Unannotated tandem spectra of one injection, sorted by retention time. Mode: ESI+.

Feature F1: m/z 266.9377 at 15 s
140.9169 , 100;
189.9848 , 85;
160.0361 , 69;
204.9933 , 67;
219.9837 , 64;
224.8940 , 62;
215.9705 , 58;
219.0850 , 58;
222.9928 , 58;
259.9592 , 56;
265.0230 , 56;
180.0103 , 55;
185.9193 , 55;
200.0368 , 55;
221.9725 , 55;
75.0555 , 51;
212.0255 , 51;
219.0179 , 51

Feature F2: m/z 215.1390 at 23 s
215.1421 , 100;
116.0685 , 56;
156.0401 , 26;
185.0543 , 23;
206.9380 , 23;
213.1172 , 23;
171.0894 , 21;
180.0393 , 21;
112.0760 , 20;
198.0765 , 20;
153.0783 , 19;
195.0851 , 18;
107.1256 , 17;
165.0854 , 17;
154.0896 , 16;
201.0342 , 16;
173.0870 , 16;
135.0419 , 14

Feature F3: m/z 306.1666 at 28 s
219.1335 , 100;
147.0755 , 74;
129.0637 , 65;
132.1014 , 60;
175.0709 , 57;
102.0555 , 48;
176.0795 , 46;
160.1323 , 46;
196.1428 , 45;
107.0634 , 40;
159.0856 , 40;
188.1454 , 39;
286.1528 , 39;
229.1119 , 37;
203.1079 , 35;
247.1311 , 35;
146.9695 , 35;
155.1215 , 35

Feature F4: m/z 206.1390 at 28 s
206.1410 , 100;
166.0862 , 99;
142.1182 , 45;
188.1235 , 34;
120.0767 , 30;
117.9171 , 28;
146.0396 , 28

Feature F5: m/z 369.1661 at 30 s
166.0854 , 100;
120.0790 , 56;
121.0827 , 30;
252.1402 , 20;
298.1261 , 20;
106.8887 , 18;
198.8867 , 18;
218.1721 , 17;
143.1128 , 17;
168.2198 , 17;
119.9989 , 16;
203.1339 , 16;
221.0300 , 16;
297.1475 , 16;
281.1915 , 16;
367.2714 , 16;
149.0615 , 16;
289.0383 , 16

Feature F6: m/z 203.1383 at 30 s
203.1371 , 100;
132.1009 , 52;
150.1033 , 38;
155.1016 , 30;
187.1039 , 27;
114.0589 , 22;
130.0695 , 22;
87.0992 , 21;
116.9724 , 19;
127.0726 , 19;
163.0204 , 16;
187.0658 , 15;
133.8510 , 9;
132.1525 , 8;
81.0969 , 7;
157.1283 , 5

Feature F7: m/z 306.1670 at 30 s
175.0755 , 100;
184.0996 , 60;
172.0880 , 59;
213.1072 , 57;
132.0792 , 55;
126.1342 , 54;
189.1239 , 51;
212.0046 , 49;
132.0975 , 48;
289.1170 , 48;
271.0783 , 47;
121.0630 , 46;
173.1287 , 46;
258.1536 , 46;
259.1216 , 46;
306.1693 , 46;
103.0552 , 45;
159.0928 , 45

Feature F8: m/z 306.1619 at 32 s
219.1278 , 100;
147.0769 , 67;
175.0711 , 50;
260.0837 , 43;
132.0987 , 38;
123.8823 , 37;
105.9361 , 36;
174.1411 , 35;
165.0240 , 34;
129.0637 , 33;
270.1486 , 33;
241.1140 , 30;
120.0774 , 29;
204.0848 , 29;
254.0654 , 29;
117.0542 , 27;
289.1165 , 27;
220.1374 , 25

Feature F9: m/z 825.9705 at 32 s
825.9700 , 100;
311.1169 , 60;
803.5754 , 42;
624.1404 , 34;
95.0075 , 34;
239.0663 , 30;
206.9494 , 30;
255.0689 , 30;
357.9181 , 29;
427.7818 , 28;
247.1311 , 28;
693.9292 , 27;
257.1615 , 27;
232.9331 , 25;
263.9011 , 25;
266.8840 , 24;
408.9995 , 24;
411.1315 , 24

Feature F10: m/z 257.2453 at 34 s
242.1497 , 100;
243.1315 , 60;
252.1181 , 53;
167.1399 , 45;
134.1597 , 43;
255.2023 , 42;
112.0443 , 37;
213.2119 , 37;
238.0794 , 37;
124.0418 , 37;
198.1127 , 37;
197.1269 , 36;
240.1321 , 36;
171.1181 , 34;
215.9962 , 34;
181.0795 , 33;
101.0626 , 31;
129.0998 , 31

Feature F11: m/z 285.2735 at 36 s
165.0392 , 100;
243.2335 , 96;
283.2712 , 94;
242.9469 , 93;
189.0609 , 89;
152.8542 , 87;
145.1198 , 85;
270.1485 , 85;
224.1150 , 83;
210.1886 , 78;
121.1002 , 76;
282.1267 , 76;
152.0555 , 74;
201.1300 , 72;
233.1396 , 70;
244.2609 , 70;
208.0100 , 69;
267.2352 , 67

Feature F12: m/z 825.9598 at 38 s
825.9705 , 100;
581.9382 , 75;
245.8874 , 70;
469.9273 , 65;
718.8798 , 51;
317.9220 , 50;
339.9007 , 48;
249.1250 , 47;
597.9638 , 43;
660.8167 , 43;
247.8888 , 43;
485.9736 , 42;
544.8698 , 42;
294.1771 , 40;
205.0925 , 38;
471.9184 , 38;
324.1231 , 37;
447.9076 , 37

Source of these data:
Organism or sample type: Homo sapiens
Acquired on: maXis
Run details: extract: ethanol-water (1:1); method: electrospray ionization (positive), C18 reverse phase, maXis Impact; material: skin swab; clinical group: healthy
Project: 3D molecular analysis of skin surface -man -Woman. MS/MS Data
